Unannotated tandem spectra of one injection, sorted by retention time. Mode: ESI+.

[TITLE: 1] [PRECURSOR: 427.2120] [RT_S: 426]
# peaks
114.0808 53
132.1010 40
133.0923 42
173.1306 42
189.1332 42
189.1622 108
221.1115 49
269.2506 42
287.1419 40
292.2924 47
296.2726 42
297.1562 40
311.1986 42
336.2921 40
424.3520 47
427.2121 999

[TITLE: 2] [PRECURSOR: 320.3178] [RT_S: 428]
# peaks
97.1030 91
120.0845 91
133.1015 104
138.0998 87
145.0830 95
177.1299 87
193.1988 95
205.1534 91
237.1283 95
277.2142 999
278.2135 228
279.2230 100
283.2640 70
303.2983 66
318.1747 83

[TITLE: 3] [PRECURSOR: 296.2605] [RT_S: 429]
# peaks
91.0544 135
93.0735 98
96.0908 120
97.0991 186
107.0865 161
109.1024 117
111.0830 135
123.1143 148
125.0960 227
129.0955 126
135.1147 202
143.1104 101
149.1318 148
153.1273 300
163.1490 211
167.1446 255
177.1628 117
181.1584 117
185.1526 170
195.1752 132
199.1720 158
213.1868 129
219.2111 999
220.2208 176
237.2215 848
238.2265 110
255.2308 214
257.2528 271

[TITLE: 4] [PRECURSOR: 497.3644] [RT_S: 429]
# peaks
107.0862 28
148.0556 32
149.0273 29
178.1130 27
195.1243 24
209.0590 27
211.1483 24
223.2098 25
230.2029 25
233.1226 28
235.0359 29
237.2175 25
242.2286 25
248.1623 27
283.1748 39
310.1966 27
328.1895 34
340.3122 25
374.2075 25
379.2605 25
392.7676 28
418.1581 25
451.3729 38
465.3223 27
479.3390 39
494.3304 32
495.3422 126
497.3596 999

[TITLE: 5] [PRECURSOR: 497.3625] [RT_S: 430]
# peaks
97.0971 32
105.0345 32
107.0841 42
121.0976 30
125.0633 37
133.0878 30
167.1379 32
171.1248 38
227.1298 35
227.1590 32
237.2230 37
255.2194 32
265.2303 37
276.1551 30
283.2607 35
285.1813 30
327.2284 30
398.3071 34
417.1543 35
419.1586 35
427.1975 37
437.1185 32
443.3549 32
451.3686 42
452.3640 34
480.3884 37
495.3479 138
497.3608 999

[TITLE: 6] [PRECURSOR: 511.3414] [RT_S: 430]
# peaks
107.0852 159
117.0688 96
135.1134 141
143.1028 135
171.1431 84
197.1206 75
209.1308 78
219.2095 90
221.1914 75
233.1511 108
237.2219 423
238.2266 219
255.2308 129
256.2379 123
303.1901 123
355.2549 93
373.2573 99
397.2677 243
398.2726 99
399.2755 90
411.2842 156
427.2095 90
439.3493 114
455.3106 114
473.3597 108
495.3362 105
509.3297 210
511.3363 999

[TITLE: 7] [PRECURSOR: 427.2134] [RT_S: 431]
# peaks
116.9740 16
119.0865 20
127.0789 17
141.1135 17
142.9359 19
147.0772 16
152.0763 16
159.1091 19
162.9667 17
176.9894 22
195.1128 16
211.1248 16
217.1470 20
227.1385 17
233.0251 17
275.1974 17
289.2714 16
324.3141 17
325.1811 17
326.1499 20
327.1560 17
341.2943 18
358.3087 17
383.2622 18
410.2861 17
412.3637 17
425.3060 34
427.2096 999

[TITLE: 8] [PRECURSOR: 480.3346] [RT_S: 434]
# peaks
90.0233 348
97.1029 319
99.0456 927
100.0470 348
107.0840 319
109.0672 536
120.0910 333
121.1011 405
123.0702 348
135.1171 637
137.1318 550
139.0733 869
140.9011 362
146.0832 391
166.1086 333
183.1003 854
185.9314 333
189.1621 348
191.1042 333
193.0937 333
207.1715 333
220.1841 376
229.1079 970
246.1461 565
309.1656 492
461.4432 333
478.2030 348
480.3327 999

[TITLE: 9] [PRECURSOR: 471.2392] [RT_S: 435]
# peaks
91.0505 31
95.0470 32
99.0443 32
106.0701 30
121.0976 65
142.9372 59
157.1118 35
161.1370 35
172.1155 91
175.1461 46
177.0901 35
196.1002 32
207.1481 34
217.9595 44
221.1493 32
255.2281 42
263.1942 31
277.1523 49
329.1985 34
339.2175 32
347.2534 30
357.2786 30
391.2840 46
431.2398 38
436.3331 44
451.3697 30
454.3496 30
471.2364 999

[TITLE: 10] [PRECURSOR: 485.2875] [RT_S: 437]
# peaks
95.0858 261
113.0933 146
123.0428 325
134.9578 223
137.1295 210
148.9544 172
151.1064 172
151.9931 146
164.9959 159
181.1023 153
225.2220 808
226.2261 700
243.1761 153
243.2294 999
244.2343 242
251.0929 694
252.0910 248
261.2389 312
347.3161 235
403.2405 318
404.2552 248
406.2390 248
407.2223 229
408.2414 248
451.2513 153
482.3615 248
483.3658 255
485.2852 522

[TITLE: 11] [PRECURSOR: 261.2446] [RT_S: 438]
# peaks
95.0838 58
98.1105 70
103.0738 61
121.1070 61
123.1208 58
125.0943 78
131.1065 78
143.1091 61
145.1211 61
149.1314 61
151.1069 61
153.1312 75
159.1388 67
165.1806 72
171.1454 70
173.1304 61
173.1540 67
195.1795 67
206.2012 70
207.1370 125
232.0791 110
243.2310 999
244.2001 64
244.2361 197
245.2335 70
259.1583 61
259.2171 81
261.2407 304

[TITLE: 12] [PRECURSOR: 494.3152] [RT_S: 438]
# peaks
95.0496 150
107.0861 157
109.1021 134
121.1011 150
133.0838 161
135.1136 114
137.1317 138
149.1303 161
159.1154 153
161.1350 142
177.1678 145
187.1430 114
217.1565 150
267.1209 118
299.2398 138
301.2517 114
359.2915 145
369.2949 999
370.3024 503
439.3495 138
441.3788 145
449.2569 472
450.2531 134
451.2529 157
455.3484 118
457.3572 130
457.8124 118
480.4043 142

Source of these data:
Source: Homo sapiens
Instrument: maXis
Study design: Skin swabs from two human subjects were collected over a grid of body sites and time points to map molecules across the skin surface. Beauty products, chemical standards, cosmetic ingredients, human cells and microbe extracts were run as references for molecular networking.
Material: skin swab
Project: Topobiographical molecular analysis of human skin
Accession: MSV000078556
